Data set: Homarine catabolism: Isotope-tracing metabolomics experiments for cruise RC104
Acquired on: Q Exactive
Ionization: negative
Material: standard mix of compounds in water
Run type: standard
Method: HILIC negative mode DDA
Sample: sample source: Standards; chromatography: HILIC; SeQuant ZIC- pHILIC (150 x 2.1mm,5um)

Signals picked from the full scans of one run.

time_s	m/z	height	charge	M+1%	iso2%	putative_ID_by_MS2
700	141.000	9.9e4	-	-	-
701	61.017	1.3e5	-	-	-
701	245.086	1.0e5	-	-	-	C12H13N4S-
702	96.968	4.7e5	-	-	-
705	306.076	1.1e5	-	-	-
714	146.045	4.5e5	1	6	-	C5H9NO4 [M-H]-
715	61.017	1.1e5	-	-	-
717	145.051	1.3e5	-	-	-
719	341.109	5.4e5	1	14	-
719	75.993	3.7e5	-	-	-
725	61.995	1.6e6	-	-	-
726	124.006	9.4e4	-	-	-
727	166.028	1.3e6	1	3	4
729	145.051	1.2e5	-	-	-
729	61.017	1.1e5	-	-	-
730	83.024	2.8e5	-	-	-
736	174.088	2.4e5	1	6	-
736	267.048	2.2e5	-	-	-	C8H15N2O4S2-
736	244.059	1.6e5	-	-	-
736	182.058	1.2e5	-	-	-
737	131.082	2.4e5	1	5	-
738	61.017	1.4e5	-	-	-
741	107.035	2.3e5	-	-	-
745	132.029	2.8e5	-	-	-
745	61.017	2.1e5	-	-	-
746	61.987	1.9e6	-	-	-
749	61.995	2.7e6	-	-	-
750	73.028	1.3e6	1	4	-
750	156.998	3.0e5	1	12	15
750	61.001	1.9e5	-	-	-
750	117.018	3.2e7	1	4	1
750	62.996	2.3e6	-	-	-
750	99.008	7.9e5	1	6	-
750	239.016	2.1e5	-	-	-	Cystine, C6H12N2O4S2 [M-H]-
750	172.976	1.3e5	-	-	-
750	271.105	1.2e5	1	27	-
752	75.993	4.1e5	-	-	-
752	61.001	1.7e5	-	-	-
752	61.115	1.4e5	-	-	-
753	214.081	1.3e5	-	-	-
758	145.013	9.9e5	-	-	-	C5H5O5-
758	61.017	1.4e5	-	-	-
762	61.001	1.2e5	-	-	-
764	134.046	2.2e5	1	10	-
768	134.981	2.8e5	-	-	-
768	214.081	1.2e5	-	-	-
772	132.983	1.0e6	-	-	-
772	75.993	3.9e5	-	-	-
778	61.017	1.2e5	-	-	-
778	291.109	1.1e5	1	15	-
780	214.081	1.2e5	-	-	-
784	61.987	1.3e6	-	-	-
784	115.002	5.1e5	-	-	-
785	61.001	9.6e4	-	-	-
788	61.017	9.8e4	-	-	-
790	305.088	3.2e5	1	14	-
791	61.017	1.0e5	-	-	-
795	133.013	2.8e6	1	4	1	Malic acid, C4H6O5 [M-H]-
797	214.081	1.1e5	-	-	-
800	259.022	2.8e5	1	8	-
801	61.987	1.2e6	-	-	-
801	75.993	4.1e5	-	-	-
803	61.995	1.5e6	-	-	-
807	214.081	1.2e5	1	12	-
811	61.000	1.0e5	-	-	-
811	61.017	9.7e4	-	-	-
816	289.115	1.4e5	-	-	-	C10H18N4O6 [M-H]-
830	61.987	1.2e6	-	-	-
830	145.051	9.1e4	-	-	-	C7H5N4-
832	214.081	1.3e5	-	-	-
836	61.001	1.1e5	-	-	-
839	75.993	4.1e5	-	-	-
839	61.017	1.3e5	-	-	-
839	61.001	9.2e4	-	-	-
842	190.974	2.1e5	-	-	-
850	61.987	1.2e6	-	-	-
850	214.081	1.2e5	-	-	-
855	61.987	1.2e6	-	-	-
859	145.051	1.2e5	-	-	-	C7H5N4-
859	61.017	1.1e5	-	-	-
859	61.001	1.1e5	-	-	-
863	98.955	1.1e5	-	-	-
866	96.959	3.4e6	-	-	-
866	136.939	3.3e5	1	10	15
866	98.955	1.4e5	-	-	-
870	214.081	1.2e5	-	-	-
876	61.017	1.3e5	-	-	-
876	61.001	9.7e4	-	-	-
877	61.017	1.1e5	-	-	-
882	214.080	1.2e5	-	-	-
884	61.017	9.1e4	-	-	-
888	106.040	1.6e6	1	5	-
888	83.024	4.9e5	-	-	-
888	107.035	4.1e5	-	-	-
888	91.029	2.7e5	-	-	-
888	132.056	2.4e5	-	-	-
888	145.051	1.5e5	-	-	-
888	92.024	1.5e5	-	-	-
888	105.045	1.1e5	-	-	-
888	68.013	1.1e5	-	-	-
888	148.051	1.1e5	-	-	-
888	136.051	1.1e5	-	-	-
888	120.056	1.1e5	-	-	-
888	134.035	1.0e5	-	-	-
888	122.035	1.0e5	-	-	-
888	107.024	9.8e4	-	-	-
888	123.055	9.3e4	-	-	-
890	214.081	1.2e5	-	-	-
890	61.000	1.1e5	-	-	-
891	61.995	1.9e6	-	-	-
891	129.018	1.1e6	1	4	-
891	61.017	1.4e5	-	-	-
891	61.115	9.5e4	-	-	-
892	111.008	3.0e5	1	8	-
892	212.055	9.8e4	-	-	-
893	173.008	2.9e6	1	6	1
893	85.028	4.8e5	1	5	-
896	61.995	1.8e6	-	-	-
897	61.001	1.1e5	-	-	-
898	145.051	9.6e4	-	-	-	C7H5N4-
901	61.987	1.2e6	-	-	-
902	61.000	1.0e5	-	-	-
905	214.081	1.2e5	-	-	-
905	61.017	1.2e5	-	-	-
906	88.987	9.5e4	-	-	-
909	191.019	3.3e5	1	7	-	C6H7O7-
914	75.993	4.1e5	-	-	-
914	145.051	9.6e4	-	-	-	C7H5N4-
919	61.017	9.1e4	-	-	-
923	61.017	1.0e5	-	-	-
926	214.081	1.2e5	1	16	-
926	212.094	1.1e5	-	-	-
926	61.000	1.0e5	-	-	-
931	61.987	1.1e6	-	-	-
931	61.017	1.9e5	-	-	-
931	61.001	1.1e5	-	-	-
934	61.017	1.3e5	-	-	-
939	61.987	1.0e6	-	-	-
939	214.081	1.3e5	-	-	-
939	61.017	1.0e5	-	-	-
939	61.017	1.0e5	-	-	-
948	75.993	3.8e5	-	-	-
951	107.035	3.6e5	1	4	-
951	145.051	1.4e5	-	-	-	C7H5N4-
951	61.000	1.1e5	-	-	-
953	107.035	1.8e5	1	8	-
954	61.017	1.3e5	-	-	-
955	214.081	1.1e5	-	-	-
959	61.987	1.1e6	-	-	-
964	214.081	1.3e5	-	-	-
965	109.040	5.6e5	1	5	-
965	145.051	1.5e5	-	-	-	C7H5N4-
965	68.013	1.3e5	-	-	-
965	122.035	1.3e5	-	-	-
965	134.035	1.1e5	-	-	-
965	95.024	9.2e4	-	-	-
972	214.081	1.3e5	-	-	-
973	61.017	1.5e5	-	-	-
974	61.987	1.2e6	-	-	-
974	96.959	6.1e5	-	-	-
974	180.957	2.5e5	-	-	-
974	122.966	1.8e5	-	-	-
974	112.984	1.8e5	-	-	-
974	156.942	1.1e5	-	-	-
979	116.927	2.0e5	-	-	-
980	145.051	1.3e5	-	-	-
983	61.987	1.0e6	-	-	-
983	61.017	1.1e5	-	-	-
985	61.000	1.1e5	-	-	-
986	61.017	1.6e5	-	-	-
987	145.051	9.7e4	-	-	-
988	61.001	1.2e5	-	-	-
995	61.987	1.1e6	-	-	-
998	214.081	1.2e5	-	-	-
1000	61.017	1.1e5	-	-	-
1001	61.017	1.4e5	-	-	-
1009	75.993	4.2e5	-	-	-
1010	61.001	1.1e5	-	-	-
1011	109.040	4.7e5	-	-	-
1011	148.051	1.3e5	-	-	-
1012	145.051	1.3e5	-	-	-	C7H5N4-
1015	61.000	1.1e5	-	-	-
1019	61.987	9.2e5	-	-	-
1019	214.081	1.3e5	-	-	-
1026	94.992	1.5e5	-	-	-
1031	145.051	1.3e5	-	-	-	C7H5N4-
1031	214.081	1.2e5	-	-	-
1034	61.017	1.2e5	-	-	-
1038	61.987	9.3e5	-	-	-
1040	214.080	1.1e5	-	-	-
1044	61.017	1.2e5	-	-	-
1045	131.035	9.1e4	-	-	-
1047	61.987	9.5e5	-	-	-
1047	61.001	1.3e5	-	-	-
1053	61.017	9.2e4	-	-	-
1063	61.987	9.3e5	-	-	-
1063	61.001	1.1e5	-	-	-
1065	94.992	2.0e5	-	-	-
1068	61.017	1.4e5	-	-	-
1071	61.017	1.5e5	-	-	-
1072	145.051	1.8e5	-	-	-	C7H5N4-
1072	131.035	1.2e5	-	-	-
1072	150.066	9.7e4	-	-	-
1073	61.987	8.9e5	-	-	-
1079	75.993	4.1e5	-	-	-
1081	61.987	8.6e5	-	-	-
1081	214.081	1.2e5	-	-	-
1083	61.115	1.0e5	-	-	-
1086	61.017	1.1e5	-	-	-
1089	61.017	1.9e5	-	-	-
1091	145.051	1.4e5	-	-	-
1091	61.017	1.1e5	-	-	-
1096	61.987	1.0e6	-	-	-
1097	61.995	1.8e6	-	-	-
1097	145.051	2.0e5	-	-	-
1097	131.035	1.0e5	-	-	-
1100	61.001	1.1e5	-	-	-
1110	214.081	1.3e5	-	-	-
1116	61.987	9.0e5	-	-	-
1124	214.081	1.1e5	-	-	-
1128	214.081	1.2e5	-	-	-
1130	190.974	2.1e5	-	-	-
1132	61.017	1.2e5	-	-	-
1133	61.987	8.1e5	-	-	-
1134	61.017	1.1e5	-	-	-
1135	61.001	9.9e4	-	-	-
1141	214.081	1.5e5	-	-	-
1150	122.035	1.7e5	-	-	-
1150	131.035	1.1e5	-	-	-
1151	61.001	1.1e5	-	-	-
1152	94.992	2.3e5	-	-	-
1152	61.017	1.2e5	-	-	-
1154	61.987	8.0e5	-	-	-
1154	61.017	2.3e5	-	-	-
1160	124.051	9.7e4	-	-	-
1161	61.987	8.8e5	-	-	-
1161	100.984	4.0e5	-	-	-
1161	140.965	3.9e5	1	11	12
1161	122.966	2.6e5	-	-	-
1161	180.957	1.4e5	-	-	-
1161	144.974	9.6e4	-	-	-
1163	214.081	1.2e5	-	-	-
1166	61.017	1.5e5	-	-	-
1180	61.001	1.2e5	-	-	-
1182	145.051	2.4e5	1	9	-
1182	131.035	1.2e5	-	-	-
1182	121.040	1.0e5	-	-	-
1185	61.987	7.8e5	-	-	-
1185	214.081	1.3e5	-	-	-
1190	75.993	4.3e5	-	-	-
1190	107.024	9.9e4	-	-	-
1190	133.051	9.8e4	-	-	-
1193	173.104	1.5e5	-	-	-
1194	145.051	1.6e5	-	-	-
1198	145.051	1.2e5	-	-	-
1198	61.000	1.2e5	-	-	-
1200	61.987	7.5e5	-	-	-
1201	61.017	1.9e5	-	-	-
1204	214.081	1.3e5	-	-	-
1207	61.987	7.0e5	-	-	-
1212	61.987	7.2e5	-	-	-
1212	61.017	1.1e5	-	-	-
1213	122.035	2.0e5	-	-	-
1213	131.035	1.4e5	-	-	-
1220	214.080	1.2e5	-	-	-
1220	61.001	1.1e5	-	-	-
1220	61.017	1.0e5	-	-	-
1224	61.001	1.2e5	-	-	-
1225	61.987	7.9e5	-	-	-
1231	61.017	1.0e5	-	-	-
1233	61.001	1.3e5	-	-	-
1234	94.992	2.8e5	-	-	-
1240	61.017	1.2e5	-	-	-
1240	214.081	1.2e5	-	-	-
1242	61.987	7.0e5	-	-	-
1242	131.035	9.5e4	-	-	-
1245	61.001	9.3e4	-	-	-
1249	61.987	7.2e5	-	-	-
1249	91.029	4.3e5	-	-	-
1249	145.051	2.1e5	-	-	-
1249	61.001	1.1e5	-	-	-
1249	131.035	9.8e4	-	-	-
1250	61.017	1.2e5	-	-	-
1258	61.017	1.2e5	-	-	-
1262	214.081	1.1e5	-	-	-
1267	61.017	1.5e5	-	-	-
1269	61.001	1.1e5	-	-	-
1273	61.987	6.9e5	-	-	-
1273	61.001	1.2e5	-	-	-
1279	83.024	7.5e5	-	-	-
1279	132.056	3.6e5	-	-	-
1281	61.987	7.5e5	-	-	-
1281	214.081	1.3e5	-	-	-
1282	62.996	1.8e6	-	-	-
1282	61.017	1.2e5	-	-	-
1286	61.115	9.5e4	-	-	-
1288	131.035	1.4e5	-	-	-
1293	61.987	6.7e5	-	-	-
1295	61.017	1.5e5	-	-	-
1298	214.081	1.2e5	-	-	-
1301	75.993	4.4e5	-	-	-
1302	61.017	1.5e5	-	-	-
1304	145.051	2.1e5	-	-	-
1306	214.081	1.2e5	-	-	-
1310	131.035	1.3e5	-	-	-
1313	61.017	1.4e5	-	-	-
1313	75.007	1.2e5	-	-	-
1316	214.081	1.3e5	1	12	-
1317	66.008	1.2e5	-	-	-
1319	61.001	1.3e5	-	-	-
1325	131.035	1.3e5	-	-	-
1330	75.993	4.2e5	-	-	-
1330	212.094	9.5e4	-	-	-
1335	61.017	1.6e5	-	-	-
1337	61.987	6.3e5	-	-	-
1340	122.035	2.8e5	-	-	-	C5H4N3O-
1340	145.051	2.8e5	-	-	-
1340	148.051	2.5e5	-	-	-
1340	131.035	1.5e5	-	-	-
1340	93.008	1.0e5	-	-	-
1341	61.001	1.2e5	-	-	-
1341	212.055	9.4e4	-	-	-
1344	214.081	1.3e5	-	-	-
1344	61.017	1.0e5	-	-	-
1345	61.987	6.0e5	-	-	-
1349	131.035	1.3e5	-	-	-
1352	61.001	1.2e5	-	-	-
1355	61.017	1.2e5	-	-	-
1357	61.115	9.2e4	-	-	-
1358	66.008	1.4e5	-	-	-
1361	214.080	1.1e5	-	-	-
1362	61.001	1.4e5	-	-	-
1364	61.017	1.9e5	-	-	-
1367	61.987	6.3e5	-	-	-
1370	75.993	5.1e5	-	-	-
1371	214.081	1.2e5	-	-	-
1372	61.017	1.9e5	-	-	-
1375	61.115	1.3e5	-	-	-
1378	212.094	9.4e4	-	-	-
1381	132.056	4.3e5	-	-	-
1381	61.017	1.3e5	-	-	-
1383	131.035	2.3e5	1	8	-
1384	61.017	1.7e5	-	-	-
1391	65.013	4.7e5	-	-	-
1393	191.975	1.1e5	-	-	-
1395	75.993	6.7e5	-	-	-
1398	61.017	1.5e5	-	-	-
1399	107.024	6.2e5	-	-	-
1401	131.035	2.8e5	-	-	-
1402	214.080	1.1e5	-	-	-
1410	75.007	3.9e5	-	-	-
1412	97.039	5.6e5	-	-	-
1418	132.056	7.3e5	-	-	-
1418	96.008	4.5e5	-	-	-
1418	61.017	2.9e5	-	-	-
1418	131.035	2.9e5	-	-	-
1420	94.992	4.0e5	-	-	-
1423	61.115	1.6e5	-	-	-
1423	219.051	1.0e5	-	-	-
1428	61.001	1.8e5	-	-	-
1430	145.051	5.3e5	-	-	-
1432	61.001	2.0e5	-	-	-
1433	73.016	5.2e5	-	-	-
1434	143.045	1.2e5	-	-	-
1436	65.997	7.2e5	-	-	-
1436	61.017	2.6e5	-	-	-
1436	96.959	2.1e5	-	-	-
1438	116.024	2.3e5	-	-	-
1440	97.039	9.2e5	-	-	-
1443	131.035	2.9e5	-	-	-
1444	97.039	1.0e6	-	-	-
1444	61.017	2.6e5	-	-	-
1450	131.035	3.0e5	-	-	-
1451	143.045	1.7e5	-	-	-
1453	131.035	3.1e5	-	-	-
1456	122.024	1.1e5	-	-	-
1459	74.023	1.1e6	-	-	-
1459	93.033	3.6e5	-	-	-
1461	61.001	1.8e5	-	-	-
1462	143.045	1.8e5	-	-	-
1462	61.017	1.4e5	-	-	-
1463	100.998	6.1e5	-	-	-
1467	61.017	2.4e5	-	-	-
1468	61.001	1.9e5	-	-	-
1470	74.023	1.3e6	1	4	-
1470	61.017	3.5e5	-	-	-
1471	131.035	2.8e5	-	-	-
1471	61.001	2.1e5	-	-	-
1478	61.017	2.1e5	-	-	-
1480	74.023	1.1e6	-	-	-
1482	61.017	2.6e5	-	-	-
1484	97.039	1.2e6	-	-	-
1485	87.044	1.0e5	-	-	-
1488	61.017	3.0e5	-	-	-
